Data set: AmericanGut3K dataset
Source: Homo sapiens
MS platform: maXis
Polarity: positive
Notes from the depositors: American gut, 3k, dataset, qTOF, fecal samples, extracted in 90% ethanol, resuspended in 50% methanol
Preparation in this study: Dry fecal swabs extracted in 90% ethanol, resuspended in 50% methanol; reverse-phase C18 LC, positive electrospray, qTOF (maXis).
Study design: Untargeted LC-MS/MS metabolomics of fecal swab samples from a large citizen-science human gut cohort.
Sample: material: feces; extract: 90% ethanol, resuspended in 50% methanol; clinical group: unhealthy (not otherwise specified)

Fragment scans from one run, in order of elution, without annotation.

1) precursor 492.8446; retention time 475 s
strong (>30%): 311.2935
medium (5-30%): 89.0580 133.0837 177.1087 312.2953
weak (<5%): 221.1347

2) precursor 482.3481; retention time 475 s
strong (>30%): 311.2921
medium (5-30%): 87.0428 89.0578 109.0987 133.0826 177.1085 188.1021 312.3006 480.2986 480.8006
weak (<5%): 155.0915 267.2646 313.2999 463.3993

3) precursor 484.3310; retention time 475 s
strong (>30%): 311.2915
medium (5-30%): 89.0580 133.0831 210.1185 312.2972
weak (<5%): 268.2725

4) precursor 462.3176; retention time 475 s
strong (>30%): 311.2937
medium (5-30%): 97.0980 123.1178 133.0802 171.1384 263.2743 269.2769 312.2950 423.3866 437.2366
weak (<5%): 83.0807 151.1523 173.1293 227.2142

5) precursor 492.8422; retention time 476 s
strong (>30%): 311.2935
medium (5-30%): 89.0569 133.0813 177.1110 267.2648 312.2956
weak (<5%): 311.2542

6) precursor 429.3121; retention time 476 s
strong (>30%): 89.0570 133.0833 311.2937
medium (5-30%): 83.0820 95.0820 102.0652 123.1135 165.1599 171.1216 177.1096 221.1359 227.2008 255.0108 312.2975

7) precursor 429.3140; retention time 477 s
strong (>30%): 89.0569 311.2929
medium (5-30%): 83.0819 133.0881 137.1315 155.0986 171.1306 177.1109 179.1060 227.1972 267.2680 311.2227 312.2956 415.2553

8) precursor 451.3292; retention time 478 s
strong (>30%): 89.0567 133.0817 311.2928
medium (5-30%): 81.0686 177.1102 267.2669 312.2987 327.1993 448.7903
weak (<5%): 85.0991 90.0609 175.0923

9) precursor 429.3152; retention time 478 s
strong (>30%): 311.2920
medium (5-30%): 81.0662 87.0408 89.0593 102.0674 133.0847 155.1414 165.0883 171.1391 175.0752 177.1120 267.2727 311.2214 312.3051

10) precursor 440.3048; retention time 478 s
strong (>30%): 311.2965
medium (5-30%): 81.0658 87.0441 99.1136 109.0974 123.1154 135.1204 207.2124 240.1441 267.2695 312.3068 324.8083 420.3777 426.1500

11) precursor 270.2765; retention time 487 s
strong (>30%): 270.2777
medium (5-30%): 85.0995
weak (<5%): 82.0638 83.0812 98.0924 121.1061 127.1466

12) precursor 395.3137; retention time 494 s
strong (>30%): 81.0694 89.0551 121.0983 135.1140 136.1162 137.1354 149.0063 159.1136 175.0686 187.1429 213.9446 215.1802 279.0890 326.8446

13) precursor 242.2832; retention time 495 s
strong (>30%): 242.2815
medium (5-30%): 85.1010
weak (<5%): 207.1374

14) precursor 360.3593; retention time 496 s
strong (>30%): 119.0832 360.3602
medium (5-30%): 91.0518 117.0662
weak (<5%): 79.0530 92.0556 120.0857 198.8781 241.2739 268.3091 285.2773 306.2815 341.3019 358.3528

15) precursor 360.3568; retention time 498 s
strong (>30%): 119.0837 240.2683
medium (5-30%): 91.0527 121.0955 198.1145 236.0716 241.2527 242.2806 243.2879 270.3024 282.1922 314.0908 358.3636 358.6920

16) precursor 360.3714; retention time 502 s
strong (>30%): 119.0834
medium (5-30%): 78.0441 91.0520 120.0854 227.1736 240.2670 268.2971 270.3020 305.1272 358.3192
weak (<5%): 234.1598 269.2915 313.1997 358.6906

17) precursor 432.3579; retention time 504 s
strong (>30%): 98.9801 191.1040 432.3588
medium (5-30%): 85.1043 109.0987 127.1110 151.0733 153.0761 163.1100 165.0861 189.0873 197.0199 340.2585 430.3741

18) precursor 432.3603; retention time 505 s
strong (>30%): 98.9814 164.0795 191.1042 432.3600
medium (5-30%): 109.0979 110.1013 152.0816 162.0639 173.0952 190.0926 192.1102 415.3629 416.3496 430.3757

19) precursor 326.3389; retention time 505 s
strong (>30%): 284.2938 326.3403
medium (5-30%): 98.0870 179.1897 184.0964 186.2147 195.1736 229.1927 267.2477 280.8914 285.2990 324.3812
weak (<5%): 133.0892 279.1856

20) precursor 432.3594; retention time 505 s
strong (>30%): 191.1052 432.3588
medium (5-30%): 81.0699 98.9836 109.0971 110.1035 151.0717 164.0807 165.0882 173.0934 189.0895 192.1086 283.2567 430.3709

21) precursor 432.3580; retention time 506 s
strong (>30%): 98.9822 164.0804 191.1054 432.3603
medium (5-30%): 151.0721 152.0788 165.0830 189.0931 190.0885 192.1126 203.1036 414.3486 415.3442 430.3844

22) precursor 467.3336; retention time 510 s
strong (>30%): 467.3317
medium (5-30%): 117.0941 121.0988 133.1009 139.0671 149.1302 157.1203 323.3260 341.2695 431.2594 441.2289 447.4229 450.4300 464.2816

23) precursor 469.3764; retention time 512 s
strong (>30%): 466.5332 467.3305
medium (5-30%): 128.0154 162.9037 183.1342 237.0255 264.0627 299.2358 337.0300 407.2314 410.3539 466.5130 467.5366 467.6844

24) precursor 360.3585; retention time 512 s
strong (>30%): 119.0844 360.3610
medium (5-30%): 91.0517 240.2628 242.2771 268.3000 358.3719
weak (<5%): 79.0526 92.0480 117.0712 118.0507 119.1340 225.1451 241.2702

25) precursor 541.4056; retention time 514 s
strong (>30%): 541.4067
medium (5-30%): 87.0424 199.1354 282.2796 283.2715 397.3783 538.5283
weak (<5%): 149.1249 175.1293 214.1624 215.1279 462.0544 485.2865 539.3913

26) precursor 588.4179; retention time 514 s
strong (>30%): 227.1993 585.4300 586.4406
medium (5-30%): 89.0597 115.1070 117.0872 199.1286
weak (<5%): 147.1188 585.5754

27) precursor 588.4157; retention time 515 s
strong (>30%): 227.1985 585.4344
medium (5-30%): 133.0837 183.1710 228.2042 586.4374
weak (<5%): 87.0415 175.1292 221.1413 359.2751

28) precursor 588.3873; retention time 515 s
strong (>30%): 227.1998 588.3848
medium (5-30%): 89.0566 117.0890 133.0843 199.1665 228.2015 255.2315 585.4312 585.8998 586.4049
weak (<5%): 87.0420 183.1684 309.2776

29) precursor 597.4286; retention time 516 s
strong (>30%): 227.1998
medium (5-30%): 87.0423 99.0786 115.0509 115.1090 149.1044 199.1694 228.2032 255.2365 279.2320 298.2490 595.3975 595.8782 597.4277

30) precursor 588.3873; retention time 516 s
strong (>30%): 227.1980 588.3858
medium (5-30%): 133.0852 199.1685 228.2030 271.2233 311.2952 585.4333 585.9089 586.4191
weak (<5%): 87.0408 89.0584 177.1113 199.1257
